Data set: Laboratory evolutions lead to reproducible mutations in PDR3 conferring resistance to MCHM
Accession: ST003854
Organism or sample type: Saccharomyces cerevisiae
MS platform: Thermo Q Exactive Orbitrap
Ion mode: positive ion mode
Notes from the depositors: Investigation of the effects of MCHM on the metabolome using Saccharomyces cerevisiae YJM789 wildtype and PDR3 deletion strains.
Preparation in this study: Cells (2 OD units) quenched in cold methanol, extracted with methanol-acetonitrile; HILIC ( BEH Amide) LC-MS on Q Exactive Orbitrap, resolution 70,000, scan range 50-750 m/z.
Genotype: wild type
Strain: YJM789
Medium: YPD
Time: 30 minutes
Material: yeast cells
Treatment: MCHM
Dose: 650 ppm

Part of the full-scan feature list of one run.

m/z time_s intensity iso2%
123.079 149 5.5e5 -
261.650 149 5.1e5 -
174.589 149 4.7e5 -
249.140 149 4.4e5 -
366.710 149 4.3e5 -
273.168 149 4.2e5 -
326.183 149 4.0e5 -
138.582 149 3.8e5 -
242.132 149 3.5e5 -
244.130 149 3.1e5 -
151.085 149 2.3e5 -
253.130 150 1.9e6 -
263.174 150 1.6e6 -
207.640 150 1.6e6 -
107.600 150 1.3e6 -
147.594 150 1.1e6 -
301.669 150 1.1e6 -
86.097 150 1.1e6 -
128.113 150 9.0e5 -
82.053 150 8.4e5 -
145.577 150 7.8e5 -
72.081 150 7.5e5 -
146.129 150 7.3e5 -
172.121 150 7.1e5 -
178.059 150 6.5e5 -
87.079 150 6.4e5 -
345.250 150 5.7e5 -
357.250 150 5.6e5 -
201.639 150 5.5e5 -
181.108 150 5.0e5 -
185.608 150 4.9e5 -
176.563 150 4.1e5 -
71.069 150 4.1e5 -
95.061 150 4.1e5 -
136.056 150 4.0e5 -
250.645 150 3.8e5 -
86.073 150 3.7e5 -
290.146 150 3.4e5 -
366.182 150 2.3e5 -
228.116 150 1.8e5 -
403.231 150 1.4e5 -
97.992 150 1.3e5 -
129.114 151 2.0e6 -
345.225 151 1.9e6 -
86.076 151 1.5e6 -
59.049 151 1.3e6 -
523.342 151 1.2e6 -
166.121 151 1.1e6 -
60.056 151 1.1e6 -
106.087 151 1.1e6 -
214.051 151 1.0e6 -
88.562 151 9.2e5 -
74.024 151 9.2e5 -
109.076 151 8.9e5 -
65.560 151 8.7e5 -
97.069 151 8.1e5 -
447.198 151 7.9e5 -
229.653 151 6.8e5 -
371.213 151 4.1e5 -
235.170 151 3.4e5 -
292.198 151 3.3e5 -
114.103 151 3.3e5 -
68.994 151 1.8e5 -
197.101 151 2.0e6 -
168.077 151 1.9e6 -
230.621 151 1.8e6 -
157.108 151 7.1e5 -
73.064 151 6.7e5 -
202.079 151 4.1e5 -
111.056 151 2.9e5 -
275.044 151 2.8e5 -
331.234 151 2.7e5 -
85.077 151 2.4e5 -
307.084 152 1.7e6 -
263.635 152 9.3e5 -
86.097 152 8.4e5 -
205.073 152 7.4e5 -
460.233 152 3.9e5 -
547.400 152 3.3e5 -
444.220 152 3.1e5 -
152.585 152 2.9e5 -
417.246 152 2.8e5 -
212.116 152 2.4e5 -
450.251 153 1.9e6 -
327.190 153 1.9e6 -
128.077 153 1.5e6 -
81.521 153 1.2e6 -
209.127 153 9.6e5 -
51.560 153 6.0e5 -
192.106 153 5.5e5 -
195.129 153 4.4e5 -
447.227 153 4.3e5 -
179.626 153 4.0e5 -
243.650 153 3.0e5 -
419.192 153 2.8e5 -
72.070 153 2.4e5 -
276.655 153 2.4e5 -
157.097 153 2.0e5 -
230.150 153 1.9e5 -
111.522 153 1.7e5 -
67.055 154 1.9e6 -
72.073 154 1.5e6 -
101.108 154 1.3e6 -
317.219 154 1.1e6 -
223.626 154 1.0e6 -
95.072 154 7.7e5 -
408.198 154 7.6e5 -
114.595 154 6.6e5 -
127.069 154 5.8e5 -
247.038 154 4.6e5 -
231.066 154 2.2e5 -
243.102 154 1.9e5 -
189.124 154 1.9e5 -
181.095 155 2.2e6 -
115.589 155 1.8e6 -
56.050 155 1.8e6 -
195.603 155 1.6e6 -
314.675 155 1.1e6 -
134.094 155 7.7e5 -
391.186 155 6.3e5 -
275.071 155 5.7e5 -
236.642 155 5.5e5 -
92.586 155 5.5e5 -
389.240 155 4.5e5 -
100.592 155 4.1e5 -
446.244 155 3.9e5 -
312.167 155 3.5e5 -
115.586 155 3.2e5 -
391.284 155 2.8e5 -
243.145 155 2.8e5 -
82.066 155 2.5e5 -
214.119 155 2.5e5 -
332.331 155 2.2e5 -
90.508 155 1.8e5 -
191.114 155 1.5e5 -
137.598 155 2.0e6 -
181.126 155 1.3e6 -
250.153 155 1.2e6 -
137.091 155 8.7e5 -
361.245 155 4.3e5 -
390.199 155 4.2e5 -
170.093 155 3.8e5 -
499.299 155 3.7e5 -
171.113 155 3.5e5 -
149.024 155 1.6e5 -
238.609 156 1.5e6 -
338.183 156 5.6e5 -
200.632 156 4.5e5 -
324.059 156 3.8e5 -
241.130 156 3.7e5 -
476.210 156 3.0e5 -
182.098 156 1.4e5 -
224.606 157 2.0e6 -
140.011 157 1.6e6 -
331.209 157 1.2e6 -
447.068 157 7.8e5 -
121.069 157 6.5e5 -
169.595 157 5.3e5 -
472.707 157 4.9e5 -
178.600 157 4.6e5 -
448.204 157 3.9e5 -
230.642 157 3.7e5 -
228.117 157 3.6e5 -
724.379 157 3.2e5 -
237.637 157 3.0e5 -
239.149 157 1.2e5 -
308.687 158 2.2e6 -
202.598 158 1.3e6 -
231.601 158 8.7e5 -
416.196 158 6.2e5 -
133.061 158 5.9e5 -
117.139 158 5.6e5 -
224.038 158 3.5e5 -
124.016 158 2.9e5 -
600.268 158 2.3e5 -
178.071 158 2.0e5 -
274.151 158 1.8e5 -
418.266 158 1.7e5 -
243.027 158 1.6e5 -
155.082 158 1.2e5 -
264.661 159 2.1e6 -
144.108 159 1.7e6 -
556.321 159 1.1e6 -
124.096 159 1.0e6 -
249.145 159 1.0e6 -
143.100 159 9.8e5 -
411.235 159 9.5e5 -
528.315 159 9.3e5 -
310.177 159 8.6e5 -
242.562 159 6.1e5 -
222.645 159 6.1e5 -
343.185 159 6.0e5 -
253.116 159 5.4e5 -
123.088 159 5.1e5 -
724.410 159 4.8e5 -
114.055 159 4.6e5 -
249.619 159 3.9e5 -
295.160 159 3.0e5 -
335.643 159 3.0e5 -
136.076 159 3.0e5 -
